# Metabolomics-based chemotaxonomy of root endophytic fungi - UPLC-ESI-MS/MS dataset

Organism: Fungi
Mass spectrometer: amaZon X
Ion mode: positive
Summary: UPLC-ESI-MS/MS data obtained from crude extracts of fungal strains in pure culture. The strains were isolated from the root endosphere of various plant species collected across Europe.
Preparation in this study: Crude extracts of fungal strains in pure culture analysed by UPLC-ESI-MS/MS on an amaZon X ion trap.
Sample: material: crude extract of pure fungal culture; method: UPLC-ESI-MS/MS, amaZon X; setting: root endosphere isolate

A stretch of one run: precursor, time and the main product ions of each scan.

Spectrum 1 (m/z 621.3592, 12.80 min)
mass = [225.108,245.158,263.128,281.156,282.144,423.189,424.165,535.189,567.261,585.227,603.256,604.240,605.144];
relInt = [5,7,23,100,15,28,10,8,5,6,21,5,6];

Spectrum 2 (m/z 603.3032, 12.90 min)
mass = [177.071,178.123,189.121,191.041,207.066,217.151,243.070,245.114,246.142,261.127,263.156,264.135,519.438,551.398,567.403,568.211,584.276,585.389,593.077];
relInt = [100,12,22,6,15,4,4,69,5,8,83,17,5,4,5,4,5,8,5];

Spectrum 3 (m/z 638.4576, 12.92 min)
mass = [261.131,263.141,279.151,281.167,282.149,381.229,382.299,422.914,423.192,567.324,601.276,602.504,603.268,604.343,619.123,619.457,619.787,620.257,621.219,621.991,622.250];
relInt = [6,8,7,27,6,4,5,8,16,6,8,8,33,13,11,10,4,22,100,27,16];

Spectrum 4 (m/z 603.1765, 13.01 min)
mass = [177.089,178.177,189.144,245.149,246.103,263.141,264.091,313.261,337.299,416.316,441.327,480.700,481.274,517.331,529.372,545.153,556.125,556.991,558.136,559.378,561.068,563.001,569.333,583.129,584.326,585.304,586.481,587.272];
relInt = [82,11,37,100,15,94,19,15,11,14,87,20,12,18,11,11,10,16,11,12,9,13,13,18,34,32,22,13];

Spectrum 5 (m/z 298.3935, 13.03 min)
mass = [121.147,137.062,179.991,184.022,185.834,191.217,199.140,201.112,213.115,229.178,237.085,241.116,247.224,248.772,251.272,252.930,254.303,256.267,264.026,265.216,273.882,279.191,280.022,280.308,281.091];
relInt = [34,52,16,41,21,47,26,29,21,29,47,16,82,76,32,39,17,100,31,94,18,86,18,20,59];

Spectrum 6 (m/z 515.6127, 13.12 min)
mass = [186.899,202.998,219.025,219.928,232.966,253.074,283.252,301.092,303.111,366.148,375.315,393.241,401.122,401.344,416.265,417.341,435.242,453.250,457.308,458.546,462.167,467.272,476.028,485.333,486.331,487.367,497.262,499.263];
relInt = [15,24,85,20,29,15,19,100,44,23,52,15,18,34,49,14,16,18,22,18,15,14,27,23,24,18,34,36];

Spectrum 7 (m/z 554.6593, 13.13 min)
mass = [327.175,343.265,536.865,537.330,538.345];
relInt = [10,5,5,100,29];

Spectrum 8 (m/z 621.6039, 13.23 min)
mass = [225.081,245.095,263.154,281.140,282.144,535.172,536.183,565.214,603.355];
relInt = [14,6,10,100,14,13,4,11,7];

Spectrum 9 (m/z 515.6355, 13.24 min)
mass = [210.092,256.237,257.247,283.328,284.279,291.116,301.110,393.203,395.261,395.477,396.337,397.266,416.251,435.280,465.099,471.211,479.342,481.232,496.360,497.311,498.324,499.214,504.774,505.276,505.827,506.381,506.709,507.273];
relInt = [12,10,12,26,21,16,10,11,72,9,13,10,11,21,9,12,11,15,20,45,10,24,54,100,52,11,12,26];

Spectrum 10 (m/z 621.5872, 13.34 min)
mass = [177.072,189.102,207.071,223.224,225.098,245.132,246.212,263.190,264.082,279.135,280.216,281.169,282.080,283.242,477.301,500.381,535.194,565.214,587.346,602.504,603.043,603.305,604.270,605.365,619.421];
relInt = [5,4,10,5,6,11,4,23,8,8,12,100,25,4,4,11,16,9,6,4,11,21,8,4,6];

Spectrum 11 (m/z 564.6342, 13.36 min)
mass = [276.304,309.293,310.312,311.279,324.327,325.378,396.457,434.328,505.252,545.311,546.327,546.741,547.290,548.022,548.379,555.266];
relInt = [12,85,24,4,56,13,7,5,4,4,8,9,100,11,64,7];

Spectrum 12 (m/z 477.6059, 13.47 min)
mass = [311.206,369.213,370.209,399.454,408.088,417.362,419.243,423.247,430.112,432.215,434.233,441.300,443.287,446.076,458.331,459.245,460.262,461.234];
relInt = [5,20,10,5,5,4,13,5,5,4,8,10,5,4,9,100,31,14];

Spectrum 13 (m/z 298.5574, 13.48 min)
mass = [113.053,116.116,121.084,125.100,169.114,171.115,201.022,209.209,215.147,225.108,227.168,237.237,243.060,250.994,251.168,251.992,253.237,254.193,255.176,256.194,261.045,267.053,269.110,269.866,270.145,276.335,279.142,281.207];
relInt = [7,14,14,22,8,12,7,13,6,9,17,7,100,7,8,8,20,10,30,18,24,24,13,8,8,16,61,12];

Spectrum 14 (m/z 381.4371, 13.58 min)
mass = [134.985,135.180,177.116,195.102,199.928,213.178,242.272,251.088,254.206,263.178,266.084,268.960,283.182,308.241,309.210,320.053,329.326,339.225,352.179,358.913,361.745,362.203,362.907,363.184,363.338,364.163,364.835,365.230];
relInt = [5,12,7,18,5,10,22,7,11,7,8,6,12,4,9,5,12,9,7,11,13,29,10,100,41,18,6,33];

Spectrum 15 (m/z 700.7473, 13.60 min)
mass = [313.092,353.157,357.181,393.157,437.327,459.219,475.333,529.280,595.294,653.024,655.034,681.208,682.117,683.414,684.397];
relInt = [18,6,8,4,5,21,5,6,6,5,5,5,4,100,26];

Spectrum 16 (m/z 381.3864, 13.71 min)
mass = [158.914,173.061,175.178,193.234,208.115,224.084,225.116,235.158,236.115,238.899,241.116,241.834,266.053,267.241,269.991,273.116,277.309,281.209,308.059,321.303,339.140,345.053,346.177,346.377,359.806,360.116,363.252,363.931];
relInt = [5,7,10,5,9,5,6,12,5,9,10,7,6,11,6,6,8,5,6,5,13,8,10,6,5,13,100,5];

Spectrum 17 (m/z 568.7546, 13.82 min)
mass = [269.257,283.351,327.159,346.252,348.276,357.234,371.153,440.293,511.263,524.330,534.394,549.389,550.449,550.742,551.342,552.353,553.316,554.332,555.258];
relInt = [5,5,10,48,15,6,13,5,6,10,4,6,5,6,100,66,22,9,4];

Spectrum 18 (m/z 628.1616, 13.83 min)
mass = [223.026,225.022,227.045,268.936,284.989,355.058,356.067,371.071,371.696,372.028,372.256,429.012,445.027,446.072,592.220,592.767,593.421];
relInt = [31,11,10,12,9,100,22,62,5,9,9,14,27,10,4,11,8];

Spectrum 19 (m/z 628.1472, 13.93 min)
mass = [223.013,225.019,226.984,228.972,268.961,269.280,283.270,285.198,339.176,355.015,356.029,371.066,371.798,372.127,415.219,429.135,430.117,445.064,445.879,446.105,591.439,593.493,593.982,609.218,609.468,610.240,610.924,611.392];
relInt = [28,7,13,9,14,13,38,6,17,100,28,67,10,23,21,10,8,32,8,9,8,11,7,7,8,9,8,29];

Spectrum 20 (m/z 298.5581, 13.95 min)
mass = [100.116,109.127,132.965,133.143,155.147,161.053,169.114,180.085,182.176,215.172,243.016,251.897,252.087,252.790,254.083,256.242,260.021,265.084,268.250,269.272,275.991,277.988,278.274,279.202,279.338,279.991,281.118];
relInt = [11,19,22,19,18,56,10,17,9,15,100,9,12,48,7,42,7,9,22,8,23,12,18,59,10,53,34];

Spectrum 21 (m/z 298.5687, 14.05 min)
mass = [107.115,109.147,113.145,127.054,133.066,177.022,179.928,187.030,188.178,193.065,199.959,201.021,211.115,215.084,227.022,241.304,243.081,252.726,253.132,256.209,263.149,269.258,273.835,278.237,279.081,279.293,280.083,281.112];
relInt = [19,32,35,16,51,24,58,33,19,39,19,41,23,27,34,22,100,65,17,57,23,25,23,37,75,77,40,28];

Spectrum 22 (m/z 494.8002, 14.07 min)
mass = [242.229,268.329,270.324,283.156,298.320,449.380,477.346,478.070,478.304,478.990,479.309];
relInt = [4,5,100,16,8,4,21,7,6,5,8];

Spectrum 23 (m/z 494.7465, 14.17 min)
mass = [177.001,195.008,205.156,240.085,242.260,270.314,271.318,283.090,299.098,329.060,425.250,435.254,437.211,439.258,449.446,451.301,453.084,463.232,472.542,475.226,476.254,476.449,477.114,477.338,478.312,478.777,479.329,485.210];
relInt = [7,8,6,5,10,100,22,47,5,5,9,6,6,11,6,9,8,5,6,15,26,7,31,38,33,6,70,7];

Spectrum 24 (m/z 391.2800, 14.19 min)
mass = [113.030,149.028,167.017,197.105,251.061,265.206,278.806,279.096,313.239];
relInt = [4,100,19,6,7,5,12,16,9];

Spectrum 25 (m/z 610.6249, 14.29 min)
mass = [268.965,284.965,355.048,356.035,357.041];
relInt = [14,8,100,32,13];

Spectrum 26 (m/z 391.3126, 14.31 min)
mass = [112.882,133.075,149.034,150.067,159.123,167.012,171.199,173.077,177.046,195.116,197.197,223.207,241.270,250.991,265.143,267.155,268.203,278.905,279.124,293.164,297.313,313.284,331.044,333.080,348.360,372.273,373.116,375.333];
relInt = [6,5,100,6,7,21,4,5,5,12,4,6,5,9,7,6,4,18,11,6,6,13,13,7,6,12,5,5];

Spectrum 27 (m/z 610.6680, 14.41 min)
mass = [268.965,284.982,355.039,356.033,357.046];
relInt = [13,7,100,33,14];

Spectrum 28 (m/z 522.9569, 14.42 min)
mass = [270.264,298.308,299.357,307.213,435.308,504.369,504.939,505.329,506.354,507.323,512.772];
relInt = [100,72,27,8,8,10,6,13,11,5,6];

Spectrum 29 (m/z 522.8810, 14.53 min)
mass = [215.180,221.157,255.219,269.201,270.281,271.253,283.145,296.333,298.306,299.297,314.154,361.166,391.128,408.355,435.366,461.354,463.214,465.349,476.232,479.278,486.299,487.244,503.316,504.291,505.322,506.442,507.268,507.718];
relInt = [7,5,10,9,100,16,10,6,99,25,6,6,6,8,5,8,7,25,7,5,7,7,16,49,72,23,36,5];

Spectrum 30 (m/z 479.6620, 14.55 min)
mass = [140.175,169.209,195.213,197.118,198.149,203.207,239.149,240.269,269.234,298.302,313.085,319.147,353.116,363.061,375.238,397.259,421.225,432.139,433.272,434.297,435.168,459.210,460.387,461.249,461.415,462.370,463.305,464.367];
relInt = [7,7,5,100,5,6,9,6,10,10,9,7,5,7,12,5,5,7,8,9,12,6,8,46,14,21,51,8];

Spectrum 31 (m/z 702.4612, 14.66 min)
mass = [222.985,268.990,285.998,297.031,324.383,355.014,359.955,371.049,372.027,429.019,429.985,445.034,445.985,666.723];
relInt = [5,10,5,4,4,24,5,15,5,100,28,21,7,7];

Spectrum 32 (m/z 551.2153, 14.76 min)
mass = [283.122,298.373,299.339,535.364];
relInt = [6,55,12,100];

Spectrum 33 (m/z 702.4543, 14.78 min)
mass = [223.020,225.037,268.933,284.972,309.073,311.273,328.238,355.117,356.051,358.907,371.057,372.269,429.025,430.046,439.288,444.993,445.917,503.223,504.293,513.302,665.343,666.760,683.385,685.406];
relInt = [5,6,5,5,4,6,5,24,8,5,14,5,100,22,5,25,4,12,5,6,5,8,8,12];

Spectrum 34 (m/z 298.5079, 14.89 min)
mass = [123.083,133.128,156.179,169.083,174.979,183.116,186.916,187.228,190.959,194.240,199.147,201.024,209.108,237.211,242.210,243.132,250.808,252.053,252.834,253.128,255.237,256.115,261.147,268.264,279.178,280.130,280.928,281.136];
relInt = [17,9,10,12,24,10,33,20,16,16,47,16,10,100,10,89,22,53,45,18,32,12,19,35,96,30,12,57];

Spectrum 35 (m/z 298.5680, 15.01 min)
mass = [135.147,175.116,177.084,184.136,185.053,186.145,187.131,189.022,201.046,215.061,225.023,227.078,243.086,252.861,255.140,270.022,281.346];
relInt = [6,4,4,8,9,5,7,6,16,6,10,6,100,5,6,5,11];

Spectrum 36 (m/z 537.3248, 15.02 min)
mass = [197.090,213.109,251.260,255.104,256.111,257.204,283.258,284.338,285.235,297.237,322.106,341.265,401.314,406.345,451.251,469.115,479.274,485.284,491.105,503.084,517.452,518.026,518.291,519.306,520.226,521.057,521.341,527.681];
relInt = [25,9,9,100,17,11,14,10,11,14,8,7,13,7,8,9,9,10,7,11,16,8,14,49,16,7,22,7];

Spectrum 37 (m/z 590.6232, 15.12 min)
mass = [323.300,324.244,324.381,572.509,573.282,574.242];
relInt = [99,25,4,9,100,21];

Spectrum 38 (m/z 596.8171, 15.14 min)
mass = [255.112,271.146,281.150,299.175,313.182,314.202,579.320];
relInt = [22,14,5,6,100,13,6];

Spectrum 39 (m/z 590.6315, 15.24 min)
mass = [255.273,283.289,323.322,324.319,571.367,573.265,574.224,574.941];
relInt = [6,6,100,24,5,93,23,4];

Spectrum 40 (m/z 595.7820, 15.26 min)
mass = [255.167,256.135,271.137,313.176,314.200,577.274,579.366];
relInt = [28,5,17,100,15,8,9];

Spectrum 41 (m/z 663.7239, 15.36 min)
mass = [495.287,496.204,497.172,551.290,552.313,553.370,607.302,608.297];
relInt = [24,15,4,81,35,5,100,31];

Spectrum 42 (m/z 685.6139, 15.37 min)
mass = [269.304,298.303,305.241,354.973,370.991,374.335,403.210,415.209,425.400,428.968,430.021,456.835,494.379,514.334,515.255,530.553,565.366,577.209,610.303,627.397,649.281,651.366,652.805,666.430,666.870,668.055,669.347,679.335];
relInt = [34,32,21,53,34,22,50,33,100,58,73,37,77,30,96,29,38,32,35,30,34,21,22,30,24,27,71,33];

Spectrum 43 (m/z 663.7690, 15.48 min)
mass = [495.264,496.252,551.262,552.302,553.239,607.304,608.329];
relInt = [24,25,76,40,7,100,27];

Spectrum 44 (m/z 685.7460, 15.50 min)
mass = [281.272,309.335,355.007,382.207,429.086,430.022,431.151,445.116,495.415,513.377,515.228,531.315,540.326,544.741,545.366,551.069,586.241,593.709,617.585,619.929,631.305,640.240,666.332,668.300,668.523,669.428,674.617,676.871];
relInt = [37,27,59,25,100,84,57,30,35,33,48,40,33,37,50,26,45,33,35,53,25,29,63,79,31,28,49,49];

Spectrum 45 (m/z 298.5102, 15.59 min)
mass = [115.053,123.079,131.146,147.054,154.178,156.084,163.146,177.084,182.020,185.116,201.021,212.991,219.214,223.083,224.272,237.022,239.200,242.178,243.143,250.116,252.794,254.305,261.209,271.241,279.272,280.127,280.344,281.117];
relInt = [13,22,6,12,38,15,20,24,6,30,15,26,19,8,18,15,37,32,100,13,55,39,20,40,25,55,6,43];

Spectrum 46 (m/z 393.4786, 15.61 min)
mass = [149.060,173.103,195.141,199.079,211.110,213.149,225.117,239.111,251.134,253.132,265.183,266.154,267.139,268.170,269.156,279.141,291.201,293.206,297.162,307.243,309.181,323.185,335.223,363.263,364.318,375.290,376.199,377.141];
relInt = [10,11,15,10,11,9,9,8,26,9,32,20,38,100,51,8,13,10,10,8,16,10,14,18,9,38,8,14];

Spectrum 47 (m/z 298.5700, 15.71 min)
mass = [100.103,113.053,157.053,185.178,187.084,225.092,227.164,237.053,239.272,243.123,250.053,265.084,268.211,270.333,279.088,280.094,281.020,281.306];
relInt = [25,7,6,8,12,21,22,6,10,100,7,6,14,4,36,28,6,14];

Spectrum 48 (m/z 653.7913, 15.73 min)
mass = [233.126,283.218,311.271,313.176,314.141,317.190,318.245,327.234,329.174,331.201,337.285,371.244,372.215,373.195,375.325,384.013,387.208,393.246,433.270,549.366,607.282,615.319,622.741,635.033,635.332,636.394,645.118,651.461];
relInt = [6,7,9,13,6,100,14,8,12,5,7,65,13,31,10,7,9,7,6,6,7,6,6,11,19,16,6,7];

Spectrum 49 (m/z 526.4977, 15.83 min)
mass = [177.141,283.267,327.170,328.175,507.321,508.269,509.332,510.342];
relInt = [4,7,94,11,7,7,100,33];

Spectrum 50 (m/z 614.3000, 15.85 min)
mass = [281.261,282.270,283.129,300.338,309.299,315.139,327.250,354.996,356.015,357.006,358.021,359.102,371.154,415.205,416.236,594.508,595.077,595.355,596.266,597.350,598.365];
relInt = [8,5,4,4,43,6,9,13,20,37,13,4,11,100,11,5,5,17,8,72,14];

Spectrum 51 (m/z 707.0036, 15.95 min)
mass = [323.275,324.353,363.334,365.354,377.268,381.278,407.225,425.240,515.282,539.713,551.245,607.299,663.355,687.539,688.959,689.375,690.119,690.501];
relInt = [100,21,8,4,5,6,5,4,5,4,17,31,30,6,18,32,4,7];
